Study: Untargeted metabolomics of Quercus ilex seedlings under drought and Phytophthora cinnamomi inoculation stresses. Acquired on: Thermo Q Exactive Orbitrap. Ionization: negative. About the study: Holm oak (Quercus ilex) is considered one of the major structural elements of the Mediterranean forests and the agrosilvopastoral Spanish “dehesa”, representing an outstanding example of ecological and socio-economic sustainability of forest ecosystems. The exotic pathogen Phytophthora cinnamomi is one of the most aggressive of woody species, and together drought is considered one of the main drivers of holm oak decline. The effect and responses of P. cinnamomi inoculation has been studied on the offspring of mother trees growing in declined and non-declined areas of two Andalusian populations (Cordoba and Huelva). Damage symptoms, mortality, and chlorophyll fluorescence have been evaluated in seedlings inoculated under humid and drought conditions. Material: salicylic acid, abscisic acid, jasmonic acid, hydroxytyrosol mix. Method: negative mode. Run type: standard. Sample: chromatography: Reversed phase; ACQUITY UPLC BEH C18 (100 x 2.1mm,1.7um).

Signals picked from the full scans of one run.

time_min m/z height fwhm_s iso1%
6.76 251.077 1.1e5 156 -
6.76 300.881 1.1e5 20 -
6.76 83.931 1.0e5 7 -
6.78 225.113 4.8e5 3 -
6.78 96.973 2.0e5 16 -
6.78 353.896 1.4e5 43 -
6.78 154.023 9.7e4 44 -
6.78 396.866 9.3e4 9 -
6.78 159.894 8.3e4 5 -
6.79 439.888 2.4e5 160 -
6.79 388.878 9.7e4 15 -
6.79 210.916 9.0e4 9 -
6.79 241.914 8.3e4 18 -
6.80 289.934 4.5e5 126 -
6.80 196.941 9.2e4 5 -
6.80 262.880 9.1e4 41 -
6.82 159.939 1.6e5 23 -
6.82 315.845 1.4e5 26 -
6.82 328.880 9.7e4 9 -
6.82 204.902 8.5e4 14 -
6.82 421.883 8.1e4 12 -
6.83 113.555 3.6e5 14 -
6.83 351.904 1.1e5 7 -
6.84 89.024 8.9e5 4 -
6.84 307.891 1.4e5 52 -
6.84 266.904 8.7e4 14 -
6.84 510.859 8.2e4 12 -
6.86 169.014 8.4e5 563 -
6.86 375.878 1.5e5 29 -
6.86 268.878 1.2e5 76 -
6.86 278.937 1.1e5 86 -
6.86 143.935 1.1e5 60 -
6.86 420.891 9.1e4 6 -
6.87 112.418 8.6e5 6 -
6.87 377.867 3.3e5 68 -
6.87 329.838 1.5e5 51 -
6.87 346.886 1.3e5 71 -
6.87 100.930 1.2e5 8 -
6.87 368.907 9.0e4 15 -
6.87 286.864 8.9e4 9 -
6.89 113.153 1.9e5 15 -
6.89 101.941 1.1e5 76 -
6.89 237.930 1.1e5 27 -
6.89 383.833 9.6e4 23 -
6.90 223.046 1.1e5 21 -
6.91 156.900 9.8e4 14 -
6.93 242.988 1.6e5 5 -
6.93 275.955 1.0e5 9 -
6.94 243.124 4.9e5 4 -
6.94 112.946 3.1e5 10 -
6.94 446.855 9.7e4 11 -
6.94 112.968 9.1e4 19 -
6.94 112.965 8.5e4 24 -
6.94 256.955 8.2e4 19 -
6.95 118.927 7.5e5 15 -
6.95 112.999 1.6e5 22 -
6.95 100.937 1.4e5 23 -
6.95 159.102 1.4e5 8 -
6.95 331.861 1.3e5 35 -
6.95 341.851 1.1e5 30 -
6.97 113.026 1.7e5 23 -
6.97 426.856 8.6e4 12 -
6.97 250.894 8.5e4 19 -
6.98 113.556 9.1e5 11 -
6.98 423.202 1.5e5 7 -
6.98 290.903 1.0e5 10 -
6.98 131.947 9.9e4 13 -
6.98 113.986 9.5e4 4 -
6.99 113.555 4.6e5 7 -
6.99 115.003 1.2e5 25 -
6.99 239.897 1.2e5 23 -
6.99 164.948 9.1e4 28 -
6.99 230.934 9.0e4 20 -
7.01 99.926 7.1e5 5 -
7.01 248.973 2.2e5 12 -
7.01 116.933 1.9e5 23 -
7.01 332.922 9.7e4 23 -
7.01 148.950 9.4e4 19 -
7.01 212.979 8.7e4 18 -
7.01 327.031 8.7e4 6 -
7.01 280.926 8.4e4 9 -
7.01 85.029 8.1e4 12 -
7.02 207.066 1.3e5 9 -
7.03 112.420 6.9e5 5 -
7.03 179.936 1.4e5 28 -
7.03 113.985 1.1e5 11 -
7.03 458.837 8.7e4 6 -
7.05 216.013 5.2e5 34 -
7.05 334.869 1.9e5 162 -
7.05 230.029 1.2e5 40 -
7.05 368.889 9.9e4 30 -
7.06 243.124 7.1e5 3 -
7.06 297.119 1.5e5 47 -
7.06 130.984 1.1e5 29 -
7.07 280.898 5.4e5 260 -
7.07 277.033 1.2e5 99 -
7.07 185.082 1.0e5 8 -
7.07 103.040 9.0e4 20 -
7.09 116.924 1.5e5 37 -
7.09 132.948 1.0e5 40 -
7.09 293.864 8.6e4 30 -
7.09 427.859 8.3e4 6 -
7.10 118.927 7.4e5 7 -
7.10 112.404 1.6e5 59 -
7.10 113.571 1.6e5 22 -
7.10 400.909 8.2e4 23 -
7.11 113.000 1.9e5 17 -
7.11 112.959 1.8e5 37 -
7.11 116.933 1.7e5 9 -
7.11 223.951 1.1e5 28 -
7.11 110.985 1.0e5 27 -
7.11 458.838 1.0e5 8 -
7.11 131.951 8.6e4 23 -
7.11 336.895 8.5e4 7 -
7.13 307.080 2.2e5 3 -
7.13 96.966 1.5e5 19 -
7.13 111.998 1.2e5 74 -
7.13 172.941 9.7e4 23 -
7.13 256.955 8.5e4 24 -
7.14 433.874 1.2e5 29 -
7.14 420.840 1.0e5 30 -
7.14 535.823 8.9e4 27 -
7.15 113.557 7.0e5 3 -
7.15 193.072 1.6e5 55 -
7.15 145.942 1.1e5 25 -
7.15 241.914 9.0e4 9 -
7.17 112.418 7.1e5 4 -
7.17 113.153 1.6e5 10 -
7.17 100.937 1.2e5 6 -
7.17 161.936 9.0e4 14 -
7.18 216.854 9.5e4 34 -
7.20 99.926 7.3e5 11 -
7.20 270.906 8.3e4 9 -
7.21 201.113 1.2e6 3 10
7.21 236.096 1.1e6 4 -
7.21 343.906 1.3e5 83 -
7.21 402.857 1.2e5 31 -
7.21 162.893 8.8e4 30 -
7.21 266.904 8.7e4 14 -
7.21 368.919 8.3e4 23 -
7.21 290.903 8.1e4 5 -
7.22 113.153 1.4e5 6 -
7.22 576.863 1.0e5 31 -
7.22 394.891 9.4e4 30 -
7.22 189.040 8.9e4 27 -
7.22 174.964 8.1e4 30 -
7.24 96.973 1.7e5 17 -
7.24 112.405 1.6e5 40 -
7.24 399.848 1.5e5 33 -
7.24 204.888 9.6e4 30 -
7.24 275.955 9.1e4 14 -
7.24 246.936 9.1e4 30 -
7.24 173.082 8.4e4 56 -
7.24 127.040 8.3e4 20 -
7.25 118.927 7.8e5 73 -
7.25 99.926 6.7e5 9 -
7.25 100.937 1.3e5 6 -
7.25 394.844 1.2e5 35 -
7.25 430.928 9.8e4 15 -
7.25 404.842 9.1e4 21 -
7.25 112.963 8.7e4 17 -
7.25 378.867 8.2e4 13 -
7.26 185.118 1.1e5 6 -
7.26 201.932 8.1e4 6 -
7.28 131.947 1.1e5 25 -
7.29 413.080 1.3e6 4 15
7.29 339.076 1.2e6 4 14
7.29 329.077 1.2e6 4 12
7.29 255.124 1.0e6 4 18
7.29 113.556 8.9e5 7 -
7.29 112.419 8.8e5 7 -
7.29 309.043 8.0e5 4 -
7.29 307.095 7.7e5 4 -
7.29 397.064 6.8e5 4 -
7.29 407.063 6.7e5 4 -
7.29 656.885 5.9e5 6 -
7.29 481.068 5.6e5 4 -
7.29 386.067 4.5e5 4 -
7.29 475.051 3.8e5 4 -
7.29 267.077 2.9e5 2 -
7.29 323.098 2.8e5 2 -
7.29 357.049 2.8e5 4 -
7.29 465.052 2.5e5 4 -
7.29 391.047 2.1e5 4 -
7.29 792.859 2.0e5 6 -
7.29 248.947 2.0e5 9 -
7.29 445.018 1.9e5 3 -
7.29 417.023 1.8e5 3 -
7.29 468.034 1.7e5 3 -
7.29 335.064 1.6e5 3 -
7.29 305.106 1.6e5 3 -
7.29 333.050 1.4e5 5 -
7.29 391.086 1.3e5 3 -
7.29 406.012 1.2e5 3 -
7.29 536.020 1.2e5 4 -
7.29 247.111 1.2e5 33 -
7.29 611.026 1.1e5 3 -
7.29 85.029 9.2e4 27 -
7.29 474.000 9.1e4 3 -
7.29 250.831 9.0e4 28 -
7.30 400.046 3.4e5 4 -
7.30 549.055 2.0e5 3 -
7.30 543.038 2.0e5 4 -
7.30 487.034 9.7e4 3 -
7.32 209.095 4.5e5 6 -
7.32 96.966 1.4e5 30 -
7.32 253.093 1.2e5 175 -
7.32 127.003 1.0e5 103 -
7.32 189.040 8.3e4 24 -
7.33 113.026 1.8e5 3 -
7.33 115.040 9.3e4 48 -
7.33 280.847 8.2e4 16 -
7.36 112.946 2.9e5 10 -
7.36 365.887 2.1e5 69 -
7.36 210.916 1.1e5 6 -
7.37 113.024 7.7e5 48 -
7.37 96.971 2.6e5 8 -
7.37 304.875 2.5e5 208 -
7.37 113.985 1.4e5 13 -
7.37 115.996 1.1e5 18 -
7.37 136.892 9.0e4 10 -
7.37 156.895 8.2e4 4 -
7.38 467.836 1.3e5 56 -
7.38 443.865 1.3e5 5 -
7.38 445.854 1.2e5 17 -
7.38 204.888 1.2e5 12 -
7.38 255.930 1.1e5 17 -
7.38 297.900 9.6e4 68 -
7.40 112.420 4.3e5 4 -
7.40 110.985 8.8e4 18 -
7.41 283.155 4.8e5 8 18
7.41 352.903 3.8e5 124 -
7.41 146.961 1.9e5 55 -
7.41 281.139 1.5e5 4 -
7.42 113.556 7.7e5 10 -
7.42 359.871 9.9e4 69 -
7.42 501.862 9.2e4 6 -
7.42 112.966 9.0e4 6 -
7.42 176.909 8.5e4 7 -
7.42 184.952 8.3e4 19 -
7.42 351.142 8.2e4 3 -
7.44 112.420 7.6e5 6 -
7.44 394.844 9.3e4 13 -
7.45 128.928 2.3e5 186 -
7.45 368.907 1.2e5 58 -
7.45 221.055 8.1e4 27 -
7.46 159.103 4.2e5 4 -
7.46 230.029 9.2e4 12 -
7.48 99.926 7.7e5 13 -
7.48 112.418 7.2e5 12 -
7.48 127.040 8.5e4 8 -
7.49 172.941 8.8e4 18 -
7.49 420.891 8.3e4 8 -
7.50 131.947 1.2e5 37 -
7.52 100.937 1.4e5 31 -
7.52 230.935 1.1e5 50 -
7.53 228.160 3.0e5 3 -
7.56 169.087 2.9e5 4 -
7.56 227.967 1.2e5 36 -
7.56 131.951 8.4e4 15 -
7.57 113.557 7.3e5 9 -
7.57 390.850 1.4e5 75 -
7.57 157.013 8.9e4 15 -
7.59 110.985 1.3e5 11 -
7.59 241.072 9.4e4 15 -
7.59 114.949 8.9e4 24 -
7.60 99.926 7.0e5 5 -
7.60 390.874 9.7e4 55 -
7.60 132.948 8.6e4 12 -
7.61 433.223 2.9e5 5 -
7.61 215.051 2.1e5 4 -
7.61 113.153 1.9e5 21 -
7.61 113.012 1.3e5 40 -
7.61 526.825 1.2e5 44 -
7.61 291.883 8.3e4 23 -
7.63 112.819 2.5e5 10 -
7.63 357.922 2.2e5 188 -
7.63 371.135 1.0e5 28 -
7.64 421.187 3.1e5 3 -
7.64 182.977 9.2e4 29 -
7.64 223.951 9.1e4 32 -
7.64 501.862 8.6e4 29 -
7.65 112.946 3.3e5 11 -
7.65 234.949 8.8e4 14 -
7.67 112.420 5.2e5 5 -
7.67 190.949 2.5e5 5 -
7.67 96.973 1.8e5 19 -
7.67 433.208 9.1e4 22 -
7.68 113.024 6.5e5 17 -
7.68 188.952 3.5e5 6 -
7.68 248.974 1.9e5 14 -
7.68 193.090 1.1e5 4 -
7.68 458.838 1.1e5 31 -
7.69 96.972 2.1e5 16 -
7.69 256.939 1.0e5 3 -
7.72 112.405 1.3e5 6 -
7.72 223.046 1.1e5 57 -
7.72 331.861 8.9e4 25 -
7.72 378.867 8.3e4 10 -
7.73 99.926 8.1e5 7 -
7.73 255.073 3.0e5 6 -
7.73 394.844 1.4e5 14 -
7.73 233.948 1.4e5 100 -
7.73 351.904 9.8e4 7 -
7.73 402.896 8.2e4 14 -
7.76 112.418 5.6e5 5 -
7.76 221.082 3.0e5 5 -
7.76 433.874 1.3e5 69 -
7.76 257.139 1.1e5 5 -
7.76 336.865 9.4e4 20 -
7.76 126.027 8.7e4 7 -
7.76 333.938 8.1e4 13 -
7.77 127.015 8.8e4 25 -
7.77 277.054 8.4e4 15 -
7.77 113.016 8.3e4 30 -
7.77 246.960 8.3e4 23 -
7.77 154.023 8.1e4 19 -
7.79 112.959 1.6e5 14 -
7.79 113.010 9.8e4 5 -
7.79 600.830 9.5e4 7 -
7.79 176.909 8.4e4 23 -
7.79 341.851 8.1e4 7 -
7.81 113.556 8.8e5 17 -
7.81 173.118 2.7e5 5 -
7.81 100.937 1.5e5 10 -
7.81 189.040 1.0e5 17 -
7.81 256.955 9.5e4 10 -
7.83 112.419 8.6e5 14 -
7.83 91.460 1.3e5 60 -
7.83 110.985 1.0e5 13 -
7.83 230.029 9.4e4 19 -
7.84 114.934 1.3e6 568 -
7.84 99.926 7.5e5 5 -
7.84 215.129 6.7e5 4 -
7.86 279.121 4.1e5 3 -
7.86 347.109 1.9e5 3 -
7.87 310.880 8.4e4 40 -
7.88 345.170 3.8e5 3 -
7.88 241.145 1.5e5 8 -
7.88 205.034 8.9e4 15 -
7.89 89.024 9.1e5 71 -
7.89 99.926 7.8e5 4 -
7.89 111.020 1.1e5 41 -
7.89 616.845 1.0e5 11 -
7.89 181.051 8.6e4 15 -
7.91 115.003 1.2e5 41 -
7.91 172.941 1.2e5 13 -
7.91 131.071 1.0e5 14 -
7.91 250.894 9.8e4 44 -
7.91 132.982 8.2e4 6 -
7.92 113.557 6.9e5 4 -
7.92 199.134 2.3e5 5 -
7.92 100.937 1.6e5 21 -
7.94 113.554 4.3e5 5 -
7.94 179.936 8.2e4 10 -
7.95 431.192 1.9e5 23 -
7.95 371.134 1.1e5 24 -
7.95 351.904 8.6e4 8 -
7.95 138.028 8.5e4 6 -
7.96 507.875 1.5e5 61 -
7.98 180.922 1.6e5 31 -
7.98 269.139 1.3e5 15 -
7.98 113.026 1.3e5 6 -
7.98 253.918 1.1e5 101 -
7.98 210.916 8.5e4 21 -
7.99 289.106 1.3e5 3 -
7.99 396.867 1.2e5 46 -
8.00 110.985 1.5e5 17 -
8.00 113.153 1.0e5 7 -
8.02 112.420 8.0e5 11 -
8.02 112.972 2.9e5 8 -
8.02 248.947 1.9e5 6 -
8.02 113.002 1.5e5 14 -
8.02 138.019 8.6e4 6 -
8.02 314.882 8.4e4 7 -
8.02 205.034 8.1e4 5 -
8.03 193.087 1.3e6 4 -
8.03 112.421 6.0e5 6 -
8.03 131.947 1.6e5 31 -
8.03 405.007 1.2e5 4 -
8.03 419.075 1.1e5 6 -
8.04 163.061 2.8e5 278 -
8.04 113.012 1.9e5 27 -
8.04 251.128 1.7e5 3 -
8.04 240.943 1.3e5 185 -
8.04 145.942 1.3e5 126 -
8.04 462.879 9.0e4 8 -
8.06 112.418 7.1e5 3 -
8.06 281.118 2.1e5 3 -
8.06 200.890 8.1e4 7 -
8.07 112.959 1.6e5 38 -
8.07 132.948 1.4e5 25 -
8.07 113.554 1.4e5 4 -
8.07 146.966 1.1e5 34 -
8.07 112.849 1.0e5 36 -
8.07 600.830 9.3e4 10 -
8.08 310.163 2.6e5 3 -
8.08 207.103 1.9e5 3 -
8.08 100.937 1.5e5 18 -
8.08 286.864 1.3e5 135 -
